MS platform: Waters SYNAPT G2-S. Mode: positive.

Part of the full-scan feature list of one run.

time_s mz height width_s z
162 1133.895 1.3e4 6 -
162 284.972 1.3e4 9 -
162 881.927 1.3e4 6 -
162 1181.903 1.3e4 6 -
162 895.941 1.3e4 5 -
162 911.002 1.2e4 5 -
162 1128.979 1.2e4 5 -
162 874.920 1.1e4 7 -
162 1188.914 1.1e4 6 -
162 1160.887 9.4e3 6 -
164 963.921 1.7e4 6 -
164 434.961 1.1e4 9 -
164 502.948 9.7e3 10 -
165 307.100 1.2e4 3 -
165 420.946 1.0e4 11 -
165 292.959 9.5e3 11 -
165 810.913 9.4e3 9 -
165 244.954 9.4e3 11 -
165 824.930 9.1e3 9 -
166 128.954 2.4e4 11 -
166 437.125 1.3e4 6 -
166 347.094 9.3e3 3 -
167 439.140 9.9e3 8 -
168 230.051 8.9e3 6 -
169 731.132 1.8e5 8 1
169 751.230 3.3e4 6 1
169 182.191 1.6e4 6 1
169 758.218 1.3e4 7 -
169 280.092 1.2e4 7 -
169 759.219 1.0e4 7 -
170 304.300 3.7e5 10 1
170 715.159 5.4e4 9 1
170 710.203 3.3e4 6 1
170 296.065 2.4e4 4 -
170 186.088 1.5e4 8 1
170 693.177 1.4e4 7 1
170 104.108 1.1e4 6 -
170 381.250 1.0e4 7 1
170 760.217 9.4e3 6 1
171 204.098 6.2e4 7 1
